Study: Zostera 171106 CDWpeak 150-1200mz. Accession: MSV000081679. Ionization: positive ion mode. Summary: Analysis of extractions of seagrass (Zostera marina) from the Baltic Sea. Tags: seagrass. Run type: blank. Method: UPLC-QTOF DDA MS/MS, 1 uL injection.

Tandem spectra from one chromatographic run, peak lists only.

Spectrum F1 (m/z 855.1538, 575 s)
228.100  78 | 314.017  60 | 415.254  95 | 490.475  100 | 499.032  80 | 583.848  64 | 734.592  69 | 764.608  60 | 826.601  64 | 834.123  62

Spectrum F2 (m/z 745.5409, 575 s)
181.083  8 | 195.092  14 | 467.388  9 | 475.342  13 | 489.359  100 | 490.363  16 | 504.388  9 | 551.504  14 | 573.485  10 | 573.511  16

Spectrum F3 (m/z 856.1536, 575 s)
220.056  63 | 243.748  61 | 272.337  68 | 345.234  68 | 446.844  100 | 558.454  61 | 583.442  93 | 592.068  78 | 798.629  61 | 807.569  73

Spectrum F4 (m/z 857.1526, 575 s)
326.972  68 | 433.032  75 | 485.886  75 | 488.152  77 | 488.768  68 | 570.977  89 | 618.691  61 | 664.925  100 | 817.150  89 | 855.601  64

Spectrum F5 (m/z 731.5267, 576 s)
153.055  42 | 239.236  40 | 405.346  40 | 448.317  64 | 461.329  86 | 475.339  100 | 579.534  72 | 579.556  48 | 580.546  80 | 601.537  38

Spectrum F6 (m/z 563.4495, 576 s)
281.302  17 | 289.154  16 | 347.260  16 | 433.290  100 | 434.309  17 | 435.306  15 | 442.326  20 | 455.359  17 | 457.300  18 | 525.277  27

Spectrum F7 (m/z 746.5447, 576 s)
195.098  36 | 280.269  15 | 394.202  18 | 475.335  17 | 489.355  100 | 490.357  20 | 503.369  21 | 519.336  19 | 551.526  30 | 746.543  23

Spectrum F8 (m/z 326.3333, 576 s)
215.891  3 | 215.900  2 | 243.882  18 | 243.890  10 | 245.883  13 | 246.884  2 | 247.881  2 | 284.297  100 | 285.297  24 | 286.310  3

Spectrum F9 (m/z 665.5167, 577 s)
283.261  100 | 283.274  34 | 309.272  27 | 309.287  23 | 311.298  47 | 383.333  9 | 455.369  26 | 542.813  9 | 553.348  12 | 632.647  11

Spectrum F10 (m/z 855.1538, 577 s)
294.130  66 | 321.211  64 | 411.210  75 | 413.285  68 | 482.779  59 | 559.436  100 | 615.487  59 | 739.430  77 | 757.573  68 | 828.027  77

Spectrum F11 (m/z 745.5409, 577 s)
465.339  24 | 467.373  43 | 475.349  29 | 489.357  100 | 490.366  36 | 518.398  30 | 551.508  61 | 573.506  39 | 587.518  39 | 611.541  28

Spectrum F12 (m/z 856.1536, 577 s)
268.142  100 | 283.168  83 | 311.236  86 | 339.193  56 | 346.002  53 | 376.260  87 | 544.732  60 | 609.386  86 | 854.391  51 | 856.155  60

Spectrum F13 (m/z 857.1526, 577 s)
225.168  51 | 226.079  37 | 322.198  35 | 339.175  32 | 359.069  100 | 452.449  36 | 602.517  36 | 616.461  31 | 679.098  35 | 783.799  48

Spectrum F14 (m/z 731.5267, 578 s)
181.090  36 | 309.294  32 | 475.347  50 | 476.338  100 | 579.319  42 | 579.544  55 | 579.583  56 | 587.512  33 | 601.521  41 | 691.681  38

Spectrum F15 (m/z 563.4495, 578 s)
281.287  20 | 281.299  22 | 281.307  16 | 307.308  14 | 309.149  15 | 433.286  35 | 433.300  100 | 435.313  18 | 441.812  14 | 447.322  28

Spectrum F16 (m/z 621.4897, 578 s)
284.242  45 | 292.305  62 | 321.233  55 | 393.191  48 | 436.283  49 | 469.864  66 | 477.318  71 | 536.623  62 | 606.607  49 | 606.630  100

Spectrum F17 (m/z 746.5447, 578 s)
181.083  16 | 219.064  14 | 467.397  15 | 489.354  100 | 490.352  18 | 491.339  25 | 519.340  16 | 551.492  21 | 561.591  19 | 746.544  72

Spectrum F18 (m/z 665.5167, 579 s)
197.082  23 | 282.282  19 | 283.263  100 | 284.269  17 | 292.317  14 | 309.277  47 | 309.291  45 | 310.289  20 | 311.295  86 | 627.370  16

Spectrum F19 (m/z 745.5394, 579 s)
195.098  62 | 223.142  16 | 467.372  29 | 489.341  41 | 489.365  100 | 489.396  17 | 490.371  50 | 519.389  28 | 551.498  17 | 573.487  17

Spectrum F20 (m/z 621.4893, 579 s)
240.159  75 | 281.243  79 | 455.336  44 | 477.319  90 | 547.457  88 | 548.429  100 | 555.843  50 | 606.615  97 | 606.647  88 | 619.881  53

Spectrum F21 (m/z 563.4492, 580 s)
153.055  38 | 309.278  52 | 311.279  28 | 326.313  47 | 433.278  32 | 433.292  100 | 434.293  46 | 434.307  34 | 441.819  34 | 563.445  27

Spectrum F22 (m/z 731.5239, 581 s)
384.114  22 | 419.276  24 | 447.307  53 | 457.313  29 | 475.334  100 | 476.357  28 | 579.538  85 | 581.538  24 | 652.024  22 | 727.754  22

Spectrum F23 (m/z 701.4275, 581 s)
260.962  85 | 297.284  54 | 307.236  51 | 447.305  100 | 448.297  75 | 475.326  71 | 493.802  95 | 496.291  51 | 530.396  59 | 668.579  64

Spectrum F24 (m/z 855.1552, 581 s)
210.139  43 | 285.137  51 | 350.340  48 | 356.064  66 | 381.159  100 | 429.301  46 | 457.317  62 | 591.477  45 | 615.514  51 | 627.471  68

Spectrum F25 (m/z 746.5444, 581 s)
195.098  44 | 450.365  38 | 461.325  41 | 475.345  51 | 489.349  78 | 489.367  74 | 491.363  38 | 503.384  80 | 573.491  100 | 574.466  39

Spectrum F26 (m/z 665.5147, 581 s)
250.256  22 | 283.260  65 | 283.271  43 | 309.273  100 | 309.288  45 | 310.289  69 | 311.291  80 | 496.266  17 | 631.467  24 | 633.481  17

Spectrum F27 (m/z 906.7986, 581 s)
228.774  3 | 255.239  5 | 283.264  100 | 284.261  12 | 284.274  8 | 297.289  3 | 311.297  77 | 312.297  10 | 348.208  3 | 863.638  3

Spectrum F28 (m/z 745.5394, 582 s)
195.102  67 | 209.121  44 | 475.328  35 | 489.349  79 | 489.365  100 | 490.352  81 | 490.371  35 | 551.505  70 | 573.494  65 | 587.504  36

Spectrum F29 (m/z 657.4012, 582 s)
283.261  62 | 297.273  100 | 311.305  57 | 400.296  42 | 491.281  65 | 577.173  36 | 593.059  37 | 612.531  41 | 641.474  35 | 642.592  39

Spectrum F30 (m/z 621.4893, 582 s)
200.132  35 | 236.237  40 | 364.222  66 | 372.797  52 | 377.212  54 | 547.426  46 | 584.408  56 | 592.905  38 | 593.415  33 | 606.635  100
